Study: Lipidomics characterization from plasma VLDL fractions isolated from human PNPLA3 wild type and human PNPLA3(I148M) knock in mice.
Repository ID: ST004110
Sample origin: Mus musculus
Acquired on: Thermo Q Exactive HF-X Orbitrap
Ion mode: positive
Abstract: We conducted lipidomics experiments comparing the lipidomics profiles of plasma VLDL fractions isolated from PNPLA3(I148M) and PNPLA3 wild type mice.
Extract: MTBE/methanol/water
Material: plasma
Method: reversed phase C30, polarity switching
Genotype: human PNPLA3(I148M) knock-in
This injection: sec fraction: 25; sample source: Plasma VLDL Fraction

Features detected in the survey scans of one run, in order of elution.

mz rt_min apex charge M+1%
591.5653 23.68 1.8e5 - -
251.1252 23.68 1.7e5 - -
277.2021 23.68 1.6e5 - -
335.9782 23.68 1.6e5 - -
283.0803 23.70 3.5e5 - -
309.1305 23.70 2.2e5 - -
255.1450 23.70 1.9e5 - -
272.1857 23.70 1.9e5 - -
252.1810 23.70 1.5e5 - -
302.2338 23.70 1.5e5 - -
680.5789 23.71 3.8e5 - -
994.0737 23.71 3.7e5 - -
725.6882 23.71 2.3e5 - -
421.3518 23.71 2.1e5 - -
286.2376 23.71 1.9e5 - -
217.1198 23.71 1.6e5 - -
496.3849 23.71 1.5e5 - -
1013.9961 23.73 2.2e5 - -
475.3936 23.74 1.6e5 - -
425.2872 23.77 2.4e5 - -
240.1706 23.77 2.0e5 - -
263.0816 23.77 1.9e5 - -
327.0080 23.77 1.8e5 - -
279.1579 23.77 1.7e5 - -
1155.1559 23.78 2.6e5 - -
390.2980 23.78 2.5e5 - -
518.2602 23.78 2.3e5 - -
304.1212 23.78 2.1e5 - -
1071.9398 23.78 2.0e5 - -
591.5654 23.78 1.8e5 - -
1014.9983 23.78 1.8e5 - -
372.2802 23.78 1.7e5 - -
257.1360 23.78 1.7e5 - -
275.1466 23.78 1.7e5 - -
293.1722 23.78 1.7e5 - -
321.2644 23.78 1.6e5 - -
1100.0940 23.80 2.2e5 - -
332.1489 23.81 1.8e5 - -
1044.0310 23.81 1.7e5 - -
757.6934 23.81 1.7e5 - -
278.2690 23.81 1.5e5 - -
283.2244 23.84 3.5e5 - -
1049.1329 23.84 3.2e5 - -
1077.1618 23.84 3.1e5 - -
549.4818 23.84 1.9e5 - -
384.3474 23.84 1.9e5 - -
270.1560 23.86 1.6e5 - -
268.1098 23.87 6.3e5 - -
339.1390 23.87 5.3e5 - -
709.6138 23.87 5.0e5 - -
213.1097 23.87 4.9e5 - -
512.3013 23.87 3.6e5 - -
524.3674 23.87 2.3e5 - -
565.5378 23.87 2.1e5 - -
421.3518 23.87 2.0e5 - -
791.6903 23.87 2.0e5 - -
249.1560 23.87 1.9e5 - -
281.2336 23.87 1.9e5 - -
859.7627 23.87 1.8e5 - -
224.1501 23.87 1.8e5 - -
255.1450 23.87 1.8e5 - -
212.1758 23.87 1.7e5 - -
494.4774 23.87 1.6e5 - -
335.2187 23.87 1.6e5 - -
420.3318 23.87 1.5e5 - -
341.2299 23.87 1.5e5 - -
302.2337 23.87 1.4e5 - -
231.1201 23.89 2.6e5 - -
224.9404 23.89 1.8e5 - -
357.1520 23.89 1.7e5 - -
228.1457 23.89 1.6e5 - -
894.8854 23.90 5.6e5 1 66
1050.1344 23.90 2.5e5 - -
216.1456 23.90 1.7e5 - -
947.9174 23.90 1.7e5 - -
258.1562 23.90 1.5e5 - -
1078.1654 23.91 2.1e5 - -
452.3582 23.91 2.0e5 - -
730.6591 23.91 2.0e5 - -
210.0985 23.91 1.9e5 - -
1084.0750 23.91 1.6e5 - -
217.1198 23.91 1.4e5 - -
291.2539 23.93 1.9e5 - -
830.7110 23.93 1.8e5 - -
252.1451 23.93 1.4e5 - -
573.9007 23.94 2.4e5 - -
1068.0760 23.94 2.1e5 - -
384.3474 23.96 1.8e5 - -
392.3135 23.97 4.7e5 - -
1007.8648 23.97 4.0e5 - -
235.1176 23.97 2.0e5 - -
356.2853 23.97 1.9e5 - -
310.1120 23.97 1.7e5 - -
277.2021 23.97 1.6e5 - -
293.1970 23.97 1.5e5 - -
293.2086 23.97 1.5e5 - -
269.0647 23.99 4.5e5 - -
406.3292 23.99 4.4e5 - -
551.2410 23.99 3.1e5 - -
218.1082 23.99 1.7e5 - -
496.3848 23.99 1.5e5 - -
775.6945 23.99 1.5e5 - -
761.6708 24.02 3.2e5 - -
308.2432 24.02 2.5e5 - -
1183.1880 24.02 2.3e5 - -
252.1087 24.02 1.7e5 - -
440.3141 24.02 1.7e5 - -
338.2175 24.03 1.8e5 - -
815.7170 24.03 1.6e5 - -
408.3324 24.05 1.8e5 - -
1105.1920 24.05 1.6e5 - -
577.5700 24.06 1.9e5 - -
313.1983 24.06 1.7e5 - -
537.5056 24.06 1.7e5 - -
638.6278 24.07 2.2e5 - -
974.9488 24.07 2.2e5 - -
739.7044 24.07 1.6e5 - -
230.1752 24.07 1.5e5 - -
859.7618 24.09 2.0e5 - -
1128.1251 24.09 1.8e5 - -
1014.9997 24.10 1.8e5 - -
668.6179 24.10 1.7e5 - -
216.1595 24.12 1.8e5 - -
419.3151 24.12 1.6e5 - -
276.1569 24.12 1.5e5 - -
743.6780 24.13 2.4e5 - -
494.4773 24.13 1.5e5 - -
335.9781 24.13 1.4e5 - -
215.0792 24.15 5.5e5 - -
373.1833 24.15 2.2e5 - -
477.4784 24.15 1.9e5 - -
453.3254 24.15 1.7e5 - -
791.6906 24.15 1.4e5 - -
343.2457 24.16 1.7e5 - -
263.1117 24.16 1.5e5 - -
274.1512 24.16 1.5e5 - -
205.0748 24.16 1.4e5 - -
345.1885 24.18 2.2e5 - -
744.6748 24.18 2.1e5 - -
255.1449 24.18 1.9e5 - -
990.8662 24.19 1.8e5 - -
245.1361 24.19 1.6e5 - -
281.1724 24.19 1.6e5 - -
293.1970 24.19 1.5e5 - -
475.3937 24.19 1.5e5 - -
261.0659 24.22 1.9e5 - -
998.0285 24.22 1.7e5 - -
365.1551 24.22 1.4e5 - -
381.1496 24.24 3.1e5 - -
240.1080 24.24 2.1e5 - -
875.7559 24.24 2.1e5 - -
1183.1864 24.24 1.7e5 - -
1071.9397 24.26 1.4e5 - -
453.3254 24.28 2.2e5 - -
266.1728 24.29 3.3e5 - -
948.9311 24.29 2.1e5 1 77
224.9416 24.29 1.9e5 - -
224.1500 24.29 1.9e5 - -
278.1602 24.31 1.9e5 - -
571.4619 24.31 1.8e5 - -
343.2456 24.31 1.8e5 - -
230.1752 24.31 1.8e5 - -
321.2395 24.31 1.4e5 - -
228.1457 24.31 1.4e5 - -
524.3674 24.32 1.5e5 - -
259.1402 24.34 3.1e5 - -
409.1984 24.34 3.1e5 - -
283.1872 24.34 2.0e5 - -
357.1521 24.34 1.8e5 - -
381.3405 24.34 1.8e5 - -
408.3326 24.34 1.8e5 - -
251.1253 24.34 1.6e5 - -
686.4397 24.34 1.4e5 - -
770.6900 24.35 3.8e5 - -
1154.1534 24.35 2.9e5 - -
360.3237 24.35 2.0e5 - -
1182.1843 24.35 1.9e5 - -
830.7108 24.35 1.9e5 - -
257.1360 24.35 1.6e5 - -
735.6384 24.35 1.5e5 - -
354.2851 24.35 1.5e5 - -
565.5378 24.37 2.0e5 - -
725.6884 24.37 2.0e5 - -
1040.0464 24.37 1.9e5 - -
313.9964 24.37 1.7e5 - -
252.1814 24.37 1.7e5 - -
561.5726 24.37 1.5e5 - -
1056.0422 24.37 1.4e5 - -
248.1120 24.38 2.2e5 - -
332.1489 24.38 1.7e5 - -
466.3762 24.38 1.6e5 - -
679.5757 24.40 7.4e5 - -
859.7618 24.40 1.8e5 - -
335.2191 24.40 1.7e5 - -
218.1081 24.40 1.7e5 - -
668.6173 24.40 1.6e5 - -
225.2074 24.40 1.5e5 - -
1013.9969 24.41 1.8e5 1 84
220.1057 24.41 1.8e5 - -
547.2888 24.41 1.7e5 - -
252.1452 24.42 1.5e5 - -
327.0080 24.42 1.4e5 - -
275.1468 24.44 1.8e5 - -
261.0659 24.44 1.8e5 - -
791.6900 24.44 1.6e5 - -
243.0194 24.44 1.6e5 - -
740.7007 24.45 2.3e5 - -
270.1561 24.45 1.6e5 - -
293.2087 24.45 1.5e5 - -
335.9783 24.47 1.6e5 - -
310.1122 24.47 1.4e5 - -
329.0052 24.48 1.5e5 - -
786.6850 24.50 6.8e5 - -
227.1002 24.50 3.8e5 - -
291.2539 24.50 2.0e5 - -
210.0850 24.50 2.0e5 - -
432.2384 24.50 1.9e5 - -
378.3207 24.50 1.4e5 - -
759.6734 24.51 3.7e5 - -
766.7178 24.51 3.0e5 - -
751.6330 24.51 2.5e5 - -
669.6289 24.51 2.0e5 - -
1096.1092 24.51 1.6e5 - -
329.1571 24.51 1.5e5 - -
694.6900 24.51 1.5e5 - -
235.1175 24.53 2.2e5 - -
214.1802 24.53 1.9e5 - -
279.1580 24.53 1.7e5 - -
230.1751 24.53 1.6e5 - -
267.1436 24.54 1.9e5 - -
517.2566 24.56 6.0e5 - -
1183.1875 24.56 2.0e5 - -
496.3850 24.56 1.7e5 - -
254.1611 24.56 1.7e5 - -
407.3348 24.56 1.6e5 - -
367.1710 24.56 1.5e5 - -
494.4770 24.56 1.5e5 - -
281.1356 24.57 5.5e5 - -
1056.0429 24.57 2.0e5 - -
549.4818 24.57 1.9e5 - -
739.7041 24.57 1.7e5 - -
667.6626 24.58 2.1e5 - -
542.4269 24.58 2.1e5 - -
211.0967 24.58 1.7e5 - -
440.3139 24.58 1.5e5 - -
252.1084 24.60 1.7e5 - -
1044.0327 24.60 1.7e5 - -
475.3935 24.61 1.7e5 - -
689.6441 24.61 1.5e5 - -
563.5339 24.63 2.2e5 - -
740.7012 24.63 1.7e5 - -
686.4403 24.63 1.7e5 - -
335.2190 24.63 1.6e5 - -
922.9175 24.63 1.5e5 - -
222.1714 24.64 1.6e5 - -
271.1765 24.66 2.0e5 - -
313.9963 24.66 1.9e5 - -
281.1723 24.67 1.7e5 - -
537.5060 24.67 1.5e5 - -
209.1648 24.69 1.4e5 - -
202.1438 24.70 4.0e5 - -
302.2338 24.70 1.7e5 - -
338.2175 24.70 1.6e5 - -
296.1333 24.70 1.5e5 - -
259.1518 24.70 1.5e5 - -
577.5696 24.72 2.0e5 - -
1068.0780 24.72 1.8e5 - -
228.1456 24.72 1.7e5 - -
293.1969 24.72 1.5e5 - -
1013.9943 24.73 1.7e5 - -
279.1575 24.73 1.6e5 - -
329.1569 24.73 1.6e5 - -
859.7624 24.73 1.6e5 - -
304.1213 24.73 1.5e5 - -
327.0082 24.73 1.5e5 - -
969.8902 24.73 1.4e5 - -
658.5109 24.74 2.2e5 - -
252.1086 24.74 1.7e5 - -
265.1270 24.76 2.7e5 - -
757.6934 24.76 2.1e5 - -
252.1813 24.76 1.8e5 - -
591.5653 24.76 1.7e5 - -
1128.1255 24.77 1.9e5 - -
798.7205 24.77 1.5e5 - -
787.6884 24.79 2.7e5 - -
1072.0630 24.79 2.4e5 - -
257.1360 24.79 1.7e5 - -
1084.0733 24.79 1.5e5 - -
201.1598 24.80 3.6e5 - -
726.6116 24.80 3.4e5 - -
938.0095 24.80 2.6e5 - -
483.2720 24.80 2.3e5 - -
522.5091 24.80 1.6e5 - -
571.4619 24.80 1.5e5 - -
252.1451 24.80 1.5e5 - -
1077.1622 24.82 2.5e5 - -
668.6179 24.82 2.3e5 - -
258.1562 24.82 2.2e5 - -
372.2802 24.82 2.0e5 - -
1182.1843 24.82 2.0e5 - -
339.2137 24.82 1.4e5 - -
740.5779 24.85 2.9e5 - -
369.2978 24.85 2.5e5 - -
209.1649 24.85 1.7e5 - -
320.1465 24.85 1.5e5 - -
705.6390 24.86 7.3e5 - -
688.6399 24.86 5.2e5 - -
327.0082 24.86 1.9e5 - -
419.3152 24.86 1.8e5 - -
233.2013 24.86 1.5e5 - -
319.2843 24.88 2.1e5 - -
591.5651 24.88 1.5e5 - -
719.6504 24.89 2.4e5 - -
686.4399 24.89 2.1e5 - -
240.1706 24.89 2.0e5 - -
225.2074 24.89 1.8e5 - -
430.3643 24.89 1.6e5 - -
706.5942 24.89 1.4e5 - -
304.1213 24.91 1.6e5 - -
466.3758 24.91 1.4e5 - -
1013.9959 24.92 2.0e5 - -
335.9782 24.92 1.6e5 - -
235.1916 24.92 1.5e5 - -
740.7010 24.92 1.5e5 - -
1042.0255 24.93 5.6e5 - -
443.1831 24.93 4.3e5 - -
1044.0316 24.93 2.2e5 - -
791.6900 24.93 1.8e5 - -
378.3209 24.93 1.6e5 - -
420.3320 24.93 1.6e5 - -
565.5379 24.93 1.6e5 - -
739.5729 24.95 4.7e5 - -
814.7153 24.95 2.8e5 - -
421.3519 24.95 2.6e5 - -
215.1755 24.95 2.3e5 - -
744.6747 24.95 2.1e5 - -
408.3323 24.95 1.9e5 - -
251.1253 24.95 1.6e5 - -
293.1969 24.95 1.5e5 - -
990.8660 24.96 1.9e5 - -
263.0816 24.96 1.8e5 - -
228.1456 24.96 1.6e5 - -
509.4750 24.98 2.1e5 - -
432.2384 24.98 2.0e5 - -
288.1300 24.98 1.4e5 - -
830.7104 24.99 2.1e5 - -
475.3935 24.99 1.8e5 - -
735.6382 24.99 1.7e5 - -
760.6667 25.01 6.9e5 - -
438.2278 25.01 2.9e5 - -
989.8628 25.01 2.8e5 - -
204.1240 25.01 1.9e5 - -
1071.9398 25.01 1.8e5 - -
469.3933 25.01 1.8e5 - -
815.7183 25.01 1.7e5 - -
739.7041 25.01 1.5e5 - -
299.1098 25.02 4.9e5 - -
685.4365 25.02 3.8e5 - -
313.1168 25.02 2.8e5 - -
453.3253 25.02 2.3e5 - -
518.2601 25.02 2.2e5 - -
291.2539 25.02 2.1e5 - -
218.1081 25.02 1.9e5 - -
242.1248 25.02 1.7e5 - -
349.2346 25.02 1.6e5 - -
293.1722 25.02 1.6e5 - -
277.2022 25.02 1.6e5 - -
313.9963 25.04 2.2e5 - -
667.6626 25.04 1.9e5 - -
440.3139 25.04 1.7e5 - -
365.1551 25.04 1.6e5 - -
1099.0929 25.05 4.2e5 - -
388.2543 25.05 2.6e5 - -
547.2890 25.05 2.1e5 - -
261.2425 25.05 2.0e5 - -
224.9409 25.05 2.0e5 - -
577.5703 25.05 1.8e5 - -
444.3237 25.05 1.7e5 - -
279.1064 25.07 4.3e5 - -
705.5910 25.07 2.6e5 - -
311.2558 25.07 2.3e5 - -
320.2559 25.07 2.3e5 - -
325.2599 25.07 2.0e5 - -
669.6286 25.07 1.9e5 - -
332.1489 25.07 1.7e5 - -
278.1602 25.07 1.7e5 - -
374.3029 25.08 4.7e5 - -
477.4785 25.08 1.9e5 - -
321.1665 25.08 1.4e5 - -
341.1934 25.09 2.3e5 - -
769.6923 25.11 2.4e5 - -
765.7204 25.11 2.1e5 - -
686.4396 25.11 1.9e5 - -
309.1534 25.11 1.8e5 - -
263.1115 25.11 1.7e5 - -
350.2665 25.12 4.2e5 - -
986.8910 25.12 3.1e5 - -
875.7563 25.12 2.6e5 - -
249.1330 25.12 2.0e5 - -
452.3583 25.14 1.7e5 - -
